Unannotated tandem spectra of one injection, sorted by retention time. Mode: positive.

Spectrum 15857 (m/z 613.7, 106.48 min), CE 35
(417.1, 1000), (534.6, 842), (488.1, 686), (572.8, 513), (462.3, 472), (531.8, 404),
(530.4, 380), (613.6, 347), (599.1, 321), (533.7, 309), (595.5, 265), (402.7, 216),
(570.2, 215), (476.4, 203), (576.9, 197), (453.1, 134), (538.1, 134), (552.9, 116),
(507.7, 114), (328.1, 105), (449.2, 87)

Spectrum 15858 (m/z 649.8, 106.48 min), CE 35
(634.3, 1000), (570.9, 898), (585.4, 747), (606.8, 613), (435.1, 500), (619.9, 484),
(589.6, 417), (559.9, 400), (603.4, 317), (646.2, 282), (550.0, 267), (542.0, 223),
(569.5, 218), (609.2, 169), (587.8, 147), (605.8, 143), (493.3, 117)

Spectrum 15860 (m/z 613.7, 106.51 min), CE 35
(595.8, 1000), (572.9, 640), (537.0, 510), (592.4, 437), (534.9, 432), (583.4, 377),
(533.6, 375), (565.2, 368), (613.5, 335), (571.1, 325), (561.4, 304), (604.9, 288),
(367.9, 239), (308.5, 237), (594.7, 214), (549.8, 204), (598.7, 199), (552.0, 192),
(570.3, 191), (569.2, 165), (531.6, 163), (567.7, 138), (608.9, 134), (312.4, 132),
(254.4, 109), (524.0, 87), (590.2, 79)

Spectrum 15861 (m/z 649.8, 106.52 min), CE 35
(569.7, 1000), (606.2, 772), (640.6, 619), (613.9, 598), (590.0, 401), (200.1, 339),
(580.8, 284), (521.1, 273), (605.4, 266), (568.8, 227), (631.6, 212), (505.2, 177),
(313.4, 148), (609.1, 129), (365.2, 90), (626.6, 90), (411.2, 83), (268.0, 60),
(593.5, 60), (537.9, 52)

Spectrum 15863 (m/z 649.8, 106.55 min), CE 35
(640.9, 1000), (569.8, 968), (629.5, 711), (610.4, 445), (649.6, 313), (570.7, 307),
(561.3, 265), (463.0, 232), (532.0, 228), (606.8, 193), (461.3, 185), (631.6, 168),
(527.2, 159), (245.1, 154)

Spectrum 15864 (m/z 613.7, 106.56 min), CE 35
(583.5, 1000), (554.8, 852), (533.8, 717), (545.3, 643), (567.4, 550), (391.4, 391),
(593.5, 338), (534.5, 331), (533.0, 323), (599.0, 318), (513.8, 317), (550.6, 300),
(613.5, 274), (379.1, 257), (413.0, 221), (306.1, 169), (523.5, 167), (445.2, 147),
(595.7, 128), (415.9, 107)

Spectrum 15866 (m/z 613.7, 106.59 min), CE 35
(573.9, 1000), (613.7, 874), (604.7, 859), (595.6, 777), (551.1, 775), (570.8, 611),
(284.5, 505), (307.2, 491), (569.5, 458), (594.9, 406), (475.8, 366), (532.4, 365),
(601.8, 356), (598.9, 285), (534.6, 278), (499.5, 194), (531.5, 165), (572.7, 148),
(364.9, 133)

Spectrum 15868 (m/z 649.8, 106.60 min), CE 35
(610.5, 1000), (557.8, 760), (635.7, 646), (603.9, 570), (634.6, 555), (569.8, 552),
(592.1, 537), (601.2, 516), (620.0, 478), (528.0, 458), (583.6, 439), (560.8, 438),
(563.9, 344), (640.2, 333), (585.5, 324), (366.3, 231), (606.1, 167), (609.7, 124)

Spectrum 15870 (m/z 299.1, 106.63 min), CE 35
(280.9, 1000), (272.0, 267), (293.9, 230), (255.0, 167), (258.8, 158), (276.6, 156),
(201.1, 121), (289.4, 116), (258.1, 108), (253.0, 97), (219.0, 96), (270.8, 92),
(290.0, 84), (170.9, 75), (267.0, 71), (161.1, 69), (183.2, 67), (149.1, 63),
(198.9, 63), (227.0, 58), (239.4, 58), (196.4, 54), (257.1, 52), (193.7, 47),
(281.8, 40), (241.5, 37), (145.4, 37), (172.8, 34)

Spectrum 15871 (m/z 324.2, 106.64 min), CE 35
(268.2, 1000), (296.1, 57), (243.9, 55), (318.9, 37), (306.0, 25), (212.2, 22),
(283.7, 20)

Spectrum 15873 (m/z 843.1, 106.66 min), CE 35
(784.1, 1000), (803.5, 576), (819.6, 555), (811.7, 292), (785.4, 109), (825.5, 88)

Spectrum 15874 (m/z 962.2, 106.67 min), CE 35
(903.8, 1000), (881.7, 423)

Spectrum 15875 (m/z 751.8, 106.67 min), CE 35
(714.8, 1000), (725.9, 723), (709.8, 486), (707.7, 415), (706.6, 368), (723.7, 329),
(665.7, 317), (690.5, 302), (694.9, 299), (411.0, 219), (672.7, 148)

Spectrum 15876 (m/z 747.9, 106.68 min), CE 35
(667.6, 1000), (629.4, 584), (689.7, 431), (696.6, 332), (703.7, 247), (686.8, 227),
(647.7, 139), (701.8, 117)

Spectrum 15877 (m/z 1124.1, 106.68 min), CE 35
(1106.3, 1000)

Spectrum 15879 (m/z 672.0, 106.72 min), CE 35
(558.0, 1000), (641.3, 607), (533.6, 330), (613.9, 318), (591.8, 258), (651.6, 249)

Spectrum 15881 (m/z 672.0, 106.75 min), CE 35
(650.2, 1000), (656.8, 884), (592.9, 461), (582.8, 410), (624.6, 389), (445.8, 291),
(627.9, 274), (631.5, 191), (326.9, 179), (591.9, 155), (278.1, 118)

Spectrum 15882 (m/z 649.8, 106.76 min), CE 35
(542.1, 1000), (641.0, 897), (634.7, 727), (608.8, 712), (588.2, 700), (607.5, 578),
(583.5, 471), (626.4, 420), (629.0, 419), (631.2, 378), (609.4, 332), (621.0, 262),
(391.3, 183), (569.4, 174)

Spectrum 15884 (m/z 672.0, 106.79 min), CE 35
(654.0, 1000), (591.6, 720), (632.0, 394), (661.1, 193), (649.7, 162), (581.8, 147)

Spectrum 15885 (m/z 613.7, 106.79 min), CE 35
(603.5, 1000), (593.3, 805), (608.5, 544), (596.1, 433), (533.6, 318), (532.2, 299),
(308.5, 256), (613.7, 75), (534.8, 75), (551.5, 63), (570.8, 62)

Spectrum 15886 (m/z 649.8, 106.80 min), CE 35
(587.1, 1000), (631.1, 335), (613.7, 332), (649.6, 308), (603.8, 277), (615.5, 271),
(216.2, 235), (628.2, 234), (567.4, 217)

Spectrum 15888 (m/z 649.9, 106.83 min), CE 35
(565.3, 1000), (589.7, 738), (619.2, 580), (570.5, 459), (632.3, 447), (608.5, 407),
(622.0, 370), (628.5, 338), (545.5, 209), (458.1, 208), (588.7, 164), (605.7, 128),
(603.4, 117), (626.4, 109), (614.5, 106), (629.4, 84)

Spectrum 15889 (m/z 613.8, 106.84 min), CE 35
(593.9, 1000), (541.0, 424), (426.0, 407), (533.6, 312), (596.3, 300), (307.4, 269),
(541.8, 209), (535.2, 205), (583.3, 188), (570.2, 182), (364.9, 119)

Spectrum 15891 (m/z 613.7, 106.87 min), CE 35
(577.1, 1000), (581.3, 943), (535.2, 646), (552.0, 559), (307.5, 396), (605.3, 390),
(305.4, 357), (593.0, 344), (583.2, 222), (595.6, 187)

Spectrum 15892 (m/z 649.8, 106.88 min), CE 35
(622.7, 1000), (605.8, 755), (589.0, 743), (631.6, 589), (604.4, 316), (569.5, 302),
(596.6, 281), (618.5, 215)

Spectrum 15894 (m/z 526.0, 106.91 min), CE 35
(446.7, 1000), (511.9, 703), (500.0, 660), (393.4, 508), (468.7, 149), (455.4, 138),
(445.3, 108)

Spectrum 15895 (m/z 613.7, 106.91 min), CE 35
(589.8, 1000), (552.7, 646), (483.8, 634), (611.3, 616), (551.5, 593), (604.2, 589),
(569.5, 538), (565.6, 452), (515.5, 392), (505.1, 365), (572.8, 346), (462.3, 256),
(595.8, 226), (533.5, 145), (592.1, 145), (568.1, 118)

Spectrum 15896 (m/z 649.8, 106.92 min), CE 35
(622.8, 1000), (604.6, 503), (638.2, 485), (610.2, 403), (603.4, 230), (640.8, 188),
(490.8, 111), (583.5, 89)

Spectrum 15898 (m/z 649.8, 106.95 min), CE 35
(647.5, 1000), (610.4, 882), (569.7, 745), (570.9, 730), (631.7, 640), (640.8, 604),
(475.4, 430), (418.7, 376), (567.9, 281), (383.6, 258)

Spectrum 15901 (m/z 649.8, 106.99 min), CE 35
(640.3, 1000), (310.6, 846), (628.0, 392), (647.9, 343), (567.9, 294), (445.6, 294)

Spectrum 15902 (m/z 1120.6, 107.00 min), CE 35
(941.9, 1000)

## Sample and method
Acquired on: LTQ-FT (Thermo Fisher Scientific)
This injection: blank injection
Title: LC-MS analysis of 15 vegetables and fruits
Repository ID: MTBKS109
